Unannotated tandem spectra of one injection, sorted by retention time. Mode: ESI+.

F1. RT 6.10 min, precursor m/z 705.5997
mz,intensity
86.0963,1
125.0010,4
184.0733,100
185.0770,8
339.2895,2
703.5762,31

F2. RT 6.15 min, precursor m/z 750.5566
mz,intensity
99.1250,10
119.0856,13
129.0673,9
141.1697,9
175.1486,11
183.0096,10
184.0735,100
258.0374,10
361.2715,68
362.2778,12
389.3113,11
390.3049,11
504.3441,10
591.9064,11
609.5162,10
611.5413,61
612.5505,20
747.5790,15

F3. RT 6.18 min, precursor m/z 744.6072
mz,intensity
85.1036,4
119.0878,2
124.9976,3
184.0733,100
185.0774,6
186.0837,4
265.2578,5
309.2918,4
339.2960,3
538.6896,3
601.5297,6
602.5170,2
603.5312,24
604.5344,5
605.5379,4
726.5787,4
741.5175,4
742.5626,7

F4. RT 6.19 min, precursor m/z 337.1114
mz,intensity
88.0381,60
94.0725,63
99.1168,74
140.1409,60
151.0419,98
172.9542,53
192.1807,49
292.9597,100
297.0663,42
298.0644,40
308.0869,49
313.2057,42
331.2120,51

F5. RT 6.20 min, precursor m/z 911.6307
mz,intensity
99.0829,8
118.9921,5
184.0743,6
198.9628,6
210.9635,5
228.0596,6
499.8559,5
507.2900,5
538.9521,5
662.7469,5
686.8496,5
819.4930,5
827.3242,6
850.5823,5
858.5212,7
894.7556,5
908.3899,5
911.6254,100

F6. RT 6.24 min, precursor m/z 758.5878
mz,intensity
124.9997,4
146.9821,2
184.0739,100
185.0750,3
577.5186,1
756.5450,3

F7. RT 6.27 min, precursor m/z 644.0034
mz,intensity
86.0964,17
207.0032,7
221.0916,8
221.1631,14
230.9995,9
267.1544,7
349.2169,9
353.1289,9
414.7478,9
463.7736,8
478.3211,9
543.2851,8
555.3236,9
557.1849,7
584.0060,7
596.2600,9
628.8748,10
644.0073,100

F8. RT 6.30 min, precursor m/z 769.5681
mz,intensity
113.0749,3
125.0014,5
163.9330,4
183.9621,3
184.0737,100
185.0778,12
411.7771,4
438.7389,4
475.8300,3
627.5312,13
628.5377,6
696.3621,4
707.4954,7
708.4187,3
734.5459,3
766.5825,4
767.0526,4
767.5698,7

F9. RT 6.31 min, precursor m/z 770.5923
mz,intensity
164.0135,3
184.0738,100
185.0763,5
310.2798,3
331.1886,3
389.7256,3
460.2369,6
627.5355,13
628.5324,4
630.5547,3
674.8632,4
762.1140,3
767.0385,3
767.5817,6
768.0581,4
768.5402,11
768.6069,9
768.7446,3

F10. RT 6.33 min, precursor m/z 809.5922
mz,intensity
86.0982,4
124.9995,7
146.9806,3
177.0253,1
184.0731,100
185.0782,3
265.2490,2
467.7299,2
518.9045,2
552.5347,4
572.5483,2
622.4855,2
702.0595,2
747.4939,2
805.5422,2
806.5687,6
807.5795,2
809.5812,7

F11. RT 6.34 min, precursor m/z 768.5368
mz,intensity
125.0000,3
146.9825,5
184.0739,100
185.0741,3
203.1791,3
214.0844,5
267.2707,3
371.2265,3
426.2248,3
491.7999,4
625.5155,5
627.5266,12
629.5543,4
691.4641,3
707.4724,3
765.5381,3
766.0399,4
766.5740,12

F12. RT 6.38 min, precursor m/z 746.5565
mz,intensity
86.0978,4
90.0531,2
95.0883,2
121.1016,2
125.0015,3
127.1191,2
135.1188,2
184.0724,100
185.0784,7
186.0798,2
331.2098,2
361.2863,2
387.2891,2
390.2702,2
603.5406,14
604.5426,6
609.5252,3
744.5911,23

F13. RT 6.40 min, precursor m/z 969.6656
mz,intensity
140.0733,7
146.9820,6
198.9698,6
446.2184,8
463.3426,6
478.3073,6
519.3707,7
534.3641,7
551.6729,10
682.4384,6
708.4987,6
747.4349,5
767.5399,7
815.5707,7
830.5674,6
833.5926,6
957.1022,7
969.6609,100

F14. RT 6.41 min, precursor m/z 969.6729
mz,intensity
184.0766,6
326.1459,5
371.7589,5
415.2255,7
450.3004,7
464.1773,5
466.3208,6
520.7701,8
574.3118,7
616.3223,6
668.2293,5
725.5115,7
743.5602,6
782.0435,7
782.5841,6
826.2969,6
952.5056,5
969.6707,100

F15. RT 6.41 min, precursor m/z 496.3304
mz,intensity
106.0502,8
124.0793,13
136.9293,8
180.9580,11
188.9132,8
191.0159,10
271.1772,13
321.1817,9
322.2754,9
326.2747,9
333.1050,11
365.8211,18
385.2890,16
413.3028,12
432.2113,9
494.2636,9
494.8059,8
496.3309,100

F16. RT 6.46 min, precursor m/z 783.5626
mz,intensity
86.0973,2
104.9213,1
125.0010,8
146.9821,9
184.0745,100
185.0750,2
393.2933,1
478.3280,2
504.3257,2
599.4944,2
600.4967,2
723.5022,4
724.4937,1
725.5018,1
756.5628,1
757.5550,1
780.5607,1
781.5463,1

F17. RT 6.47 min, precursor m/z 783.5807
mz,intensity
86.0984,1
125.0008,5
146.9845,4
162.9483,1
184.0410,2
184.0728,100
185.0739,5
186.0898,1
478.3357,2
577.5218,2
599.4539,1
599.5008,4
600.5101,2
723.4946,3
724.5042,2
779.5650,1
780.0579,2
781.5723,1

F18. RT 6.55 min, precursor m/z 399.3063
mz,intensity
86.0971,14
133.9726,11
152.0614,9
163.0190,15
245.1886,10
263.1445,8
311.2013,9
311.3106,10
321.2052,11
331.2130,9
332.2250,12
339.2186,33
340.2202,10
346.9806,10
378.7610,10
388.2557,11
388.7575,13
399.3081,100

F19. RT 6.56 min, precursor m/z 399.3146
mz,intensity
133.9686,20
184.0753,33
185.0811,13
201.0022,12
210.1273,12
216.9745,15
245.0779,12
281.1458,12
336.9918,13
339.1739,18
339.2210,100
340.2225,42
345.2913,15
356.9933,17
357.2324,70
379.2520,37
388.2509,15
389.2560,23

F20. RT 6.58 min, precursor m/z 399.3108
mz,intensity
184.0721,25
251.8113,10
255.0332,10
255.9720,13
256.0054,12
262.9288,10
313.2095,11
321.2122,10
331.2105,53
337.2039,13
339.2216,40
340.2245,20
357.2264,17
379.2581,13
388.2449,17
388.7548,11
389.2492,10
399.3081,100

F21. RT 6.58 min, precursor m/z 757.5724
mz,intensity
86.0974,2
125.0000,4
146.9818,2
184.0738,100
185.0760,4
551.5107,1
754.5429,1

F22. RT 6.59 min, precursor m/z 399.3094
mz,intensity
118.9233,10
125.1292,9
140.0704,10
163.0145,20
184.0737,15
216.9773,9
251.0635,10
313.2023,9
321.1990,9
331.2204,18
336.1728,10
339.2222,47
340.2216,20
340.2545,9
357.2325,27
389.7513,12
397.0260,9
399.3099,100

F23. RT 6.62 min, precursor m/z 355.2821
mz,intensity
76.0284,6
86.0950,6
90.9814,6
109.1010,7
130.0722,7
158.9200,5
177.1258,7
184.0711,13
185.0614,7
203.0516,5
264.2648,7
265.2698,8
266.2760,6
331.3015,20
332.3060,6
345.2944,10
350.3267,6
355.2805,100

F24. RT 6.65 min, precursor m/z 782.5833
mz,intensity
86.0999,1
123.1140,1
125.0016,6
146.9825,6
184.0733,100
185.0766,4
362.2758,1
441.2008,1
505.6663,1
577.5217,2
599.5044,4
723.4929,3
724.5008,1
725.5002,1
779.5457,1
780.0444,2
780.5391,2

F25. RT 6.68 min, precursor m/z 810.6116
mz,intensity
86.0955,1
125.0005,4
146.9830,3
163.0171,1
183.7965,1
184.0733,100
185.0781,6
186.0825,1
214.0825,3
552.5349,1
723.5084,1
757.5543,1
782.5575,1
806.5714,2
807.5823,2
808.1631,1
808.5847,14
810.6002,10

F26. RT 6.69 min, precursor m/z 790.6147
mz,intensity
124.9962,8
146.9834,5
184.0733,100
185.0763,8
205.0262,2
212.0603,3
214.0827,31
215.0855,2
233.1246,3
653.5431,2
733.5156,4
786.4478,3
786.5993,5
787.5441,5
787.6153,8
787.6701,2
788.5872,5
790.6113,12

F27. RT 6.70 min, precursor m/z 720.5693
mz,intensity
86.0968,6
119.0875,2
125.0016,6
184.0230,2
184.0736,100
185.0753,11
266.2818,2
279.2673,3
308.2954,2
345.2144,2
361.2737,3
542.4883,5
577.5245,19
578.5260,7
666.4883,6
717.5742,8
718.5803,17
720.5679,12

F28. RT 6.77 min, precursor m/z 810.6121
mz,intensity
86.0981,2
95.0005,1
125.0003,2
146.9845,2
184.0735,100
185.0733,4
186.0801,2
214.0827,2
228.9556,1
551.5309,1
552.5436,1
755.5401,2
806.5795,1
807.5785,2
808.4009,1
808.4996,1
808.5845,19
810.6002,18

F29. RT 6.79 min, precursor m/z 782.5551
mz,intensity
86.0984,2
109.1029,2
124.9989,2
146.9821,11
184.0737,100
185.0772,6
504.3486,2
577.5233,2
578.5284,1
599.5010,4
600.5059,3
723.4968,4
724.4957,1
725.4962,2
778.6006,1
779.4761,1
779.5793,1
780.5457,2

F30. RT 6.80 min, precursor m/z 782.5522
mz,intensity
86.0982,5
124.9998,6
146.9816,7
184.0735,100
185.0770,7
186.0764,1
467.2568,1
577.5134,3
578.5205,2
599.4998,4
600.5080,3
637.5532,2
723.4971,5
724.4845,1
778.5670,1
780.5596,3

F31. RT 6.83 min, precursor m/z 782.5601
mz,intensity
86.0981,3
124.9997,3
146.9820,12
184.0736,100
185.0742,5
239.2318,1
467.2472,1
478.3299,2
504.3491,1
577.5206,5
578.5294,1
599.4978,7
600.4984,2
723.4914,4
724.4988,2
779.5768,1
780.5463,2
782.5705,28

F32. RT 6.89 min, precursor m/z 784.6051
mz,intensity
86.0987,3
125.0003,2
146.9812,9
184.0335,1
184.0738,100
185.0768,6
186.0748,1
214.0853,1
478.3305,1
577.5250,2
599.4995,2
600.5129,2
723.4948,5
724.4950,1
782.5698,30

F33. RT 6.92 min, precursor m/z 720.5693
mz,intensity
124.9990,3
131.0875,2
133.1008,2
184.0743,100
185.0732,2
264.2715,2
280.2639,2
339.2934,2
361.2786,3
484.2783,2
542.4867,5
577.5200,18
578.5201,7
579.5377,2
666.4808,3
717.5600,4
718.5699,11
720.5627,11

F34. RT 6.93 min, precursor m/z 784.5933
mz,intensity
86.0974,1
124.9996,3
146.9818,8
184.0737,100
185.0759,5
214.0853,1
577.5167,3
578.5228,1
599.5040,5
600.5103,2
601.5110,1
723.4963,4
724.5082,1
782.3916,1
782.4915,2
782.5694,38
784.5820,22

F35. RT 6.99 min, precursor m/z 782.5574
mz,intensity
86.0982,2
125.0002,6
146.9818,8
164.9952,2
184.0739,100
185.0739,5
186.0759,1
389.3040,2
478.3236,1
577.5148,3
599.5052,5
600.5125,2
637.5546,1
638.5616,2
723.4968,4
778.5667,2
779.5845,2
780.5467,5

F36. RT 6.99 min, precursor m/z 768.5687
mz,intensity
86.0952,2
125.0011,6
146.9816,5
148.1871,2
184.0369,2
184.0739,100
185.0770,7
341.3260,2
508.3719,2
577.5222,2
627.5364,7
628.5447,3
707.4990,3
709.4748,2
764.5898,2
766.5728,12
767.0652,2
768.5756,9

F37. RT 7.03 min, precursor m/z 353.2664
mz,intensity
85.1026,4
87.1020,8
95.0164,4
113.0236,5
113.0747,4
184.0737,100
185.0764,21
205.1640,5
225.1842,4
264.1529,5
264.2691,65
265.2297,5
265.2744,21
331.3018,8
332.3031,6
334.1898,5
343.2877,12
353.2628,16

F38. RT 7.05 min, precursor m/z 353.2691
mz,intensity
75.0308,6
93.0701,6
125.0029,6
149.1002,6
175.1174,7
184.0743,100
185.0789,8
186.0774,6
208.2080,7
216.9254,5
258.2695,5
260.8234,5
264.2655,56
320.0909,5
331.2994,11
343.2955,5
343.7889,12
353.2722,28

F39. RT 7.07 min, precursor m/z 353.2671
mz,intensity
81.0606,7
83.0894,16
124.9990,19
147.0834,5
167.0678,6
184.0746,100
221.1065,7
256.2638,7
264.2701,81
265.2741,7
266.9753,6
291.0761,7
293.2642,6
313.2369,6
315.2956,6
331.2926,6
332.2976,6
343.2872,12

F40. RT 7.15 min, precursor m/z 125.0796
mz,intensity
102.9753,96
115.9640,100

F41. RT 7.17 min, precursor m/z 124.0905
mz,intensity
83.0552,4
115.9655,4
124.0868,100

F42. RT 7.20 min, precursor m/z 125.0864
mz,intensity
124.0379,7
124.0873,100
125.0826,23

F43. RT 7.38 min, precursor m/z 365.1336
mz,intensity
137.1365,42
184.0725,62
226.9441,58
240.0589,36
264.2660,100
266.2840,60
337.0255,32
355.1852,51
363.1318,47
363.1785,49
363.3124,38

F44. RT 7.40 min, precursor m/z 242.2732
mz,intensity
85.1036,100
158.9856,45
197.0716,38

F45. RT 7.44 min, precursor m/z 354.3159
mz,intensity
85.1032,11
86.0967,19
97.1030,7
98.1033,6
124.9974,16
135.0806,8
135.1164,7
152.1492,7
184.0744,100
185.0754,6
211.0109,8
257.2632,8
264.2697,71
308.7467,7
331.3055,12
331.8824,6
343.8103,6
354.3208,18

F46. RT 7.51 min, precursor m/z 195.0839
mz,intensity
135.0440,100
136.0531,15
137.1315,23
153.0359,21
153.9831,28
190.9949,27

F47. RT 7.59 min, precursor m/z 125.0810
mz,intensity
114.1024,100
115.9573,41

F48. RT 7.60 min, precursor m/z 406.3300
mz,intensity
145.0143,8
154.9497,9
164.9978,9
184.0767,20
199.9597,16
242.0065,8
265.2497,7
310.1535,10
337.2112,7
340.2182,9
354.1807,14
360.3213,22
362.2152,7
395.0284,12
396.2671,21
399.8553,9
404.2771,9
406.3300,100

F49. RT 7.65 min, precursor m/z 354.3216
mz,intensity
76.0255,11
77.0075,8
81.0716,8
82.0666,8
85.0468,10
98.9813,11
99.0605,8
109.1138,13
131.0885,14
184.0292,8
184.0759,92
189.1347,8
251.1990,9
264.2686,100
310.1276,10
315.2289,10
331.3056,21
332.3113,20

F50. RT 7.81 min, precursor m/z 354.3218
mz,intensity
86.0976,7
98.1111,11
117.0735,9
125.0030,10
125.1344,9
184.0735,100
185.0793,12
192.1097,7
239.2395,7
255.1604,8
256.2603,11
264.2664,52
265.2711,31
313.2915,12
331.3052,35
332.2995,12
343.2917,10
343.7954,7

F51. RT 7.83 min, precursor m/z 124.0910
mz,intensity
107.0594,5
115.9658,3
116.9725,4
124.0875,100

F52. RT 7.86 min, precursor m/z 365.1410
mz,intensity
80.9486,5
86.0972,5
87.0457,8
149.0297,9
158.9675,5
184.0707,5
184.1098,7
226.9538,6
242.8471,5
253.2525,4
263.2520,5
291.1264,5
301.2867,6
335.7762,5
351.3731,5
363.3056,7
365.1363,100

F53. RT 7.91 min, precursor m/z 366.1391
mz,intensity
82.9394,27
86.0963,33
142.0629,19
184.0719,78
215.9702,22
252.8598,21
264.2626,17
304.0222,28
326.9674,19
350.3488,20
356.8442,21
366.1364,100

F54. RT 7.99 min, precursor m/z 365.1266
mz,intensity
117.0915,46
184.0732,100
227.0760,49
237.0545,56
245.2172,56
262.2490,30
264.2542,32
282.1065,40
327.0878,30
341.2532,54
350.0275,51
356.2936,54
363.2849,32

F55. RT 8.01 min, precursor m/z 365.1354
mz,intensity
88.9378,8
125.0003,7
184.0706,13
203.1818,6
264.2699,5
278.1108,6
306.2085,5
361.1726,5
363.2462,10
365.1350,100

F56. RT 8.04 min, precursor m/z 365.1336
mz,intensity
125.1303,7
184.0656,5
185.0777,5
213.9141,8
226.9478,12
243.0923,8
254.1500,10
262.2444,5
284.2910,6
302.9438,4
365.1349,100

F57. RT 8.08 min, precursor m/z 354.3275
mz,intensity
77.0043,6
81.0685,8
95.0166,9
98.9870,7
117.0729,6
125.0053,19
135.0828,7
139.0768,6
153.0924,5
158.1023,5
184.0721,100
185.0724,6
205.1621,9
264.2650,20
265.2697,10
303.2842,8
313.2920,10
349.2299,6

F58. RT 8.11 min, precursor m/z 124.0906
mz,intensity
84.0442,2
124.0871,100

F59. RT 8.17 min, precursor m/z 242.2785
mz,intensity
180.9144,39
184.8865,100
220.8826,35
224.1953,37

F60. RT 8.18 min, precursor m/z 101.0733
mz,intensity
98.0094,20
98.0962,9
101.0709,100

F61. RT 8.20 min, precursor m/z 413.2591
mz,intensity
115.9542,44
159.0188,44
165.9712,38
166.9921,24
184.0716,83
231.0499,37
240.8493,37
294.3222,24
301.1428,100
319.0388,27
346.1890,26
364.8120,37
371.1639,32
395.3275,35
397.0154,27
409.4456,37
411.2767,33
411.3452,45

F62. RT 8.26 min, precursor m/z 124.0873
mz,intensity
95.0853,2
124.0878,100

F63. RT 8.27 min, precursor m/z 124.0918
mz,intensity
83.0622,88
107.0630,82
108.0562,100

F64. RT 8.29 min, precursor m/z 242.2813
mz,intensity
84.0816,55
158.9685,77
202.1252,100
207.1317,85
228.1375,47

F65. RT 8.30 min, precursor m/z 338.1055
mz,intensity
95.0891,10
97.0672,11
97.1016,8
109.1018,11
135.1196,7
171.0220,8
174.9893,8
189.0616,9
201.0502,7
209.1885,11
255.1810,11
306.1440,7
313.7078,9
336.1180,8
336.1777,9
336.2029,8
336.4079,7
338.1090,100

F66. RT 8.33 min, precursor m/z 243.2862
mz,intensity
85.1027,52
156.8873,17
184.8978,20
243.2886,100

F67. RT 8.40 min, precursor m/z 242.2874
mz,intensity
85.1005,90
105.0208,61
143.0702,100

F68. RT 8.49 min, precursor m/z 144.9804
mz,intensity
85.0661,4
87.0219,5
116.9731,4
118.9687,7
121.9433,9
121.9668,100
123.9656,5
129.0531,5
131.9635,30
144.9823,30

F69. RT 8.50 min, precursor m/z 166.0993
mz,intensity
95.0733,6
107.0585,7
124.0897,86
125.0714,10
126.0671,10
135.1151,9
148.0866,5
166.0959,100

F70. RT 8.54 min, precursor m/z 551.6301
mz,intensity
77.0603,6
150.9243,4
157.0994,4
184.1298,4
186.1236,10
190.9017,4
224.9366,4
273.8755,5
298.3454,15
299.3430,12
323.2627,4
328.1661,5
348.7783,5
449.7649,4
492.4998,5
548.3192,7
549.3837,9
551.6325,100

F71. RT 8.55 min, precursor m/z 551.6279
mz,intensity
83.0848,5
115.0780,7
182.8996,8
219.2137,7
235.0412,5
257.1108,6
265.1385,5
266.9640,8
282.2727,11
296.2565,5
297.2695,5
298.3494,46
356.9853,9
433.7348,7
483.9644,7
536.5409,8
548.8560,20
551.6273,100

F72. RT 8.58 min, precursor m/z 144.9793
mz,intensity
85.0431,3
117.9864,3
119.9832,2
121.9666,100
122.9709,2
123.9645,11
131.9635,10
144.9829,34

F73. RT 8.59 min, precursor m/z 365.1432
mz,intensity
113.0502,72
145.0945,93
174.1180,72
184.8856,100
198.9222,79
226.9569,62
285.1826,93
296.9096,83
305.1757,72
310.1159,59
331.2801,55

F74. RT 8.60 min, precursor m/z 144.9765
mz,intensity
121.9655,100
121.9955,5
131.9638,26
134.0469,4

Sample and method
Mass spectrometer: impact
Sample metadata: run type: standard; method: C18 reverse phase, ESI positive, Maxis Impact HD
Dataset: Malawi Legume Study
